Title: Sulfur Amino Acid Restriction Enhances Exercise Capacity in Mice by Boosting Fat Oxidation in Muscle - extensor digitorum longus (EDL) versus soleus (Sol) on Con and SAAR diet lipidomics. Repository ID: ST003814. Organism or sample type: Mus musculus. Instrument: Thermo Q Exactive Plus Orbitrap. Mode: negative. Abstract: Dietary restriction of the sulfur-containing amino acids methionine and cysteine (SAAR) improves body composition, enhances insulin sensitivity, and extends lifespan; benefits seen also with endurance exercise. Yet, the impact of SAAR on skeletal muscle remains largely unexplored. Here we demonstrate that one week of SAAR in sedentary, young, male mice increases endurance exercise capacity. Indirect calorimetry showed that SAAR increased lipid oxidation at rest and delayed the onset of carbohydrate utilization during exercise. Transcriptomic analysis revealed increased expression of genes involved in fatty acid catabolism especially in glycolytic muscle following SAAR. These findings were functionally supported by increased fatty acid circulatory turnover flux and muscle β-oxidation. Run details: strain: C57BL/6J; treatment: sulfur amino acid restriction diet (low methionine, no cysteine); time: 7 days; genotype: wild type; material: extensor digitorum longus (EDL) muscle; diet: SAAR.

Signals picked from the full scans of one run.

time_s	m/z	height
510	433.281	2.9e4
510	345.208	2.8e4
510	412.343	2.6e4
510	441.359	1.7e4
512	776.625	3.5e4
512	428.338	2.7e4
512	343.177	1.3e4
513	778.596	3.2e4
513	409.263	2.6e4
513	960.547	1.9e4
513	662.933	1.3e4
513	309.154	1.3e4
513	280.237	1.1e4
515	305.176	3.7e4
515	421.294	2.3e4
515	223.021	1.9e4
515	207.066	1.5e4
515	437.291	1.3e4
515	396.245	1.3e4
515	329.125	1.0e4
516	369.302	9.8e4
516	420.289	4.8e4
516	389.292	1.3e4
516	461.239	1.2e4
518	321.244	3.8e4
518	258.216	1.7e4
518	422.285	1.6e4
518	704.963	1.5e4
518	299.006	1.1e4
519	264.161	1.1e5
519	409.333	4.1e4
519	706.958	3.2e4
519	534.381	2.6e4
519	483.297	1.6e4
519	291.197	1.5e4
519	287.187	1.1e4
521	205.160	5.9e4
521	650.950	1.8e4
521	355.323	1.6e4
522	402.323	5.1e4
522	478.294	4.1e4
522	223.171	1.4e4
522	325.130	1.1e4
522	720.591	1.0e4
522	267.088	9.4e3
524	353.307	7.9e4
524	276.161	2.2e4
524	329.213	1.9e4
524	459.296	1.4e4
524	540.369	1.4e4
524	200.950	9.5e3
526	568.363	2.5e4
526	333.221	2.4e4
526	299.250	2.0e4
526	497.385	1.9e4
526	323.151	1.5e4
526	385.297	1.2e4
527	383.317	3.4e4
527	681.980	1.7e4
527	568.384	1.4e4
527	249.186	1.2e4
527	460.082	1.1e4
529	486.381	8.5e4
529	391.253	4.1e4
529	377.234	3.0e4
529	200.174	2.7e4
529	467.375	2.4e4
529	225.223	2.2e4
529	319.192	1.8e4
529	429.286	1.7e4
529	323.169	1.2e4
529	458.086	1.1e4
529	283.417	1.1e4
530	351.216	6.9e4
530	430.054	2.0e4
530	646.954	1.5e4
530	432.051	1.4e4
530	519.262	1.2e4
530	461.239	1.1e4
530	384.943	9.4e3
532	386.092	2.6e4
532	278.177	2.6e4
532	237.186	1.9e4
532	426.323	1.8e4
532	435.311	1.6e4
532	429.334	1.5e4
532	225.077	1.2e4
532	429.213	1.1e4
532	387.167	1.0e4
533	436.284	7.3e4
533	755.653	1.6e4
533	295.119	1.2e4
535	504.267	2.4e4
535	224.827	1.2e4
535	245.984	9.7e3
536	388.156	4.3e4
536	753.577	1.7e4
536	540.245	1.5e4
536	777.629	1.4e4
536	790.538	9.6e3
